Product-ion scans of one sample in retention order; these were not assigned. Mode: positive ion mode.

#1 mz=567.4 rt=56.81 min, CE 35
mz,intensity
195.2,10
197.2,10
203.2,8
209.2,8
211.3,9
221.2,13
233.2,8
235.3,13
247.2,9
277.3,7
283.1,7
291.2,8
319.4,11
343.4,8
345.3,7
347.3,9
359.4,14
361.4,8
363.3,10
387.4,8
409.4,9
411.4,13
427.5,16
429.4,10
445.4,13
475.3,19
531.6,18
549.4,100

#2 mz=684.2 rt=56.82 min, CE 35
mz,intensity
221.3,2
251.1,3
267.1,3
281.2,3
325.2,5
341.1,45
355.2,17
358.2,3
358.8,5
429.1,100
665.6,8

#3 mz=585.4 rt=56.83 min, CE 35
mz,intensity
193.2,8
209.2,14
211.3,7
221.2,10
235.4,7
237.3,7
265.4,8
295.4,8
309.3,10
323.4,8
331.2,10
337.2,7
363.3,10
403.4,10
411.3,8
413.4,16
433.0,7
445.4,12
447.4,10
492.4,8
493.6,10
497.5,8
525.0,9
525.7,13
539.7,8
549.7,18
566.8,61
567.5,100

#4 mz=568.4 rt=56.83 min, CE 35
mz,intensity
173.3,7
175.2,6
176.1,6
185.1,5
186.2,6
187.2,7
197.2,8
198.2,8
209.2,8
221.1,7
223.3,7
239.4,5
278.3,6
309.4,6
321.3,7
323.2,9
324.3,10
338.2,64
339.4,69
341.5,6
429.5,6
430.5,16
431.4,12
459.3,14
476.4,58
477.3,100
550.6,7
551.5,22

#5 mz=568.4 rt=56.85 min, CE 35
mz,intensity
173.2,5
183.2,7
185.2,8
197.3,9
199.2,6
209.3,8
211.2,5
221.2,4
235.4,5
237.3,6
263.3,4
265.4,7
283.2,6
291.3,6
323.3,6
338.2,56
339.3,10
345.4,5
361.3,4
411.4,6
427.5,9
429.5,8
430.4,13
458.4,5
476.2,100
477.4,16
549.4,21
550.4,11

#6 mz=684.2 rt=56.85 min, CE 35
mz,intensity
221.1,3
251.1,2
267.2,4
281.2,2
325.1,5
341.1,43
355.1,16
358.6,8
429.0,100
445.0,2
665.6,6
667.1,2

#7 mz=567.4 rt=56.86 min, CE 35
mz,intensity
173.1,6
183.1,9
197.1,6
221.3,10
223.3,9
249.3,6
251.2,7
277.3,7
289.4,9
291.4,10
343.3,7
345.4,7
347.4,9
361.3,11
387.5,8
409.4,7
411.4,17
419.4,8
427.5,18
429.4,12
445.6,9
475.5,15
493.3,11
507.5,7
509.3,8
511.5,8
531.4,7
549.5,100

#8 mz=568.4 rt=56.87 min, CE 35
mz,intensity
185.3,6
187.2,5
193.2,4
197.1,8
198.2,5
199.3,5
209.3,5
211.3,4
212.2,6
237.2,6
239.3,7
277.4,5
323.3,9
324.5,5
338.2,47
339.4,45
341.1,6
365.0,5
430.4,11
431.3,16
459.5,5
476.3,36
477.4,100
495.4,5
509.5,5
533.3,5
550.7,7
551.5,17

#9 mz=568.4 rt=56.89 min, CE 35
mz,intensity
173.1,5
183.2,7
185.2,9
187.2,7
197.2,7
201.2,5
209.3,8
211.2,4
221.2,8
223.1,7
225.3,5
253.3,5
265.2,5
267.3,6
291.2,7
323.3,6
337.7,15
338.4,38
339.3,9
427.4,5
429.5,9
430.4,10
458.5,6
476.2,100
477.3,12
549.4,21
550.4,16
551.3,7

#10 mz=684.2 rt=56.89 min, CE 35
mz,intensity
221.1,2
267.2,4
281.3,3
325.1,6
341.1,42
355.1,17
358.7,9
429.0,100
445.0,3
665.6,7

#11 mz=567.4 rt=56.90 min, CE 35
mz,intensity
207.2,9
209.1,12
221.3,12
223.1,11
233.2,7
237.4,8
239.2,11
249.4,8
265.1,9
279.2,8
281.5,8
327.5,7
331.4,7
345.4,11
361.3,10
363.2,19
409.5,11
411.5,10
427.6,14
429.4,18
445.5,11
475.2,14
479.4,13
493.4,29
507.4,10
531.5,16
549.0,16
549.6,100

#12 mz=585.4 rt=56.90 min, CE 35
mz,intensity
183.1,10
209.2,15
221.1,11
253.2,8
255.3,10
265.0,8
271.3,9
281.2,8
283.4,12
325.3,7
339.2,9
351.3,9
357.1,8
395.3,8
399.4,8
413.3,13
427.4,8
429.4,10
445.4,12
447.4,13
455.3,10
493.5,10
511.3,12
525.5,11
529.6,8
549.6,27
566.8,18
567.4,100

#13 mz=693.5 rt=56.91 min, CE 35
mz,intensity
307.6,16
353.1,21
363.4,100
407.5,15
409.5,23
421.5,30
437.1,30
449.5,23
463.7,15
505.4,39
507.7,15
521.7,17
573.3,17
579.6,13
591.5,14
595.5,47
603.4,22
619.0,23
619.7,19
633.6,48
634.6,14
646.8,22
647.5,21
649.4,21
657.2,29
674.6,54
675.6,80
676.6,14

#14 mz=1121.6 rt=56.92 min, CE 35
mz,intensity
509.3,4
681.5,2
843.5,100
844.5,38
845.5,5

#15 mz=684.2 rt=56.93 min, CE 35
mz,intensity
221.1,2
251.1,2
267.1,3
281.1,3
325.1,6
341.1,44
355.1,16
358.2,3
358.8,6
429.0,100
665.6,3

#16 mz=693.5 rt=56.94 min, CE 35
mz,intensity
353.2,6
363.3,27
420.8,8
431.0,6
436.1,7
437.3,14
439.5,5
465.5,6
488.8,10
496.3,6
508.0,7
521.4,6
556.7,94
557.9,13
563.6,6
566.8,7
573.5,28
577.8,6
595.5,100
604.7,6
618.8,8
624.8,71
625.5,27
646.9,42
670.2,5
674.6,15
675.5,29
676.5,7

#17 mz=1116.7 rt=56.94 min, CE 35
mz,intensity
423.2,7
455.3,8
525.4,4
599.2,13
600.3,7
617.3,31
618.2,14
683.3,4
757.5,5
837.4,10
838.1,4
855.3,61
856.3,34
859.3,15
877.4,56
878.4,46
979.4,13
980.2,18
980.9,5
1001.9,5
1006.5,4
1030.3,5
1047.7,35
1048.6,100
1069.7,13
1070.4,18
1082.8,4
1098.1,5

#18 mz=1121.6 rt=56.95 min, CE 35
mz,intensity
509.3,4
843.6,100
844.5,40

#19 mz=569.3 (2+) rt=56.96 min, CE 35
mz,intensity
263.3,2
430.5,100
431.3,7

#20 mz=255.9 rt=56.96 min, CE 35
mz,intensity
215.0,100
232.7,4

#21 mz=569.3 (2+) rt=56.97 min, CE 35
mz,intensity
263.2,2
430.5,100

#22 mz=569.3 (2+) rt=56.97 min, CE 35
mz,intensity
263.3,3
430.7,100

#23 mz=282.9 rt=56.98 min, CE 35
mz,intensity
134.0,58
135.1,11
149.2,9
163.3,9
169.8,7
191.2,8
198.2,7
210.2,9
211.1,24
215.0,23
226.3,9
239.2,9
240.2,12
241.8,95
247.3,88
248.3,8
253.3,12
259.9,14
262.2,32
264.2,7
265.2,100
266.2,22
267.3,12
268.2,11
270.5,9
271.3,11
273.9,11
282.8,8

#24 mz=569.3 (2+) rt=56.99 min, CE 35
mz,intensity
263.3,3
430.5,100
431.4,9

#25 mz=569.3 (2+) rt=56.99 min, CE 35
mz,intensity
263.2,2
430.4,100
431.3,3

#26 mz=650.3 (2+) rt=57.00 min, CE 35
mz,intensity
344.2,3
430.4,2
511.5,100

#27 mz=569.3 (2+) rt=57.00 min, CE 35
mz,intensity
263.3,3
430.7,100
431.4,14

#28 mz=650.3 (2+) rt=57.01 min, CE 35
mz,intensity
344.4,4
430.5,4
511.5,100
512.4,3

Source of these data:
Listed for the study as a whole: Medicago truncatula, blank sample
Mass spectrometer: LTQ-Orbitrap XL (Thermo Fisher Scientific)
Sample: tissue: shoot; treatment: Unlabeled; organism: Medicago truncatula
Study: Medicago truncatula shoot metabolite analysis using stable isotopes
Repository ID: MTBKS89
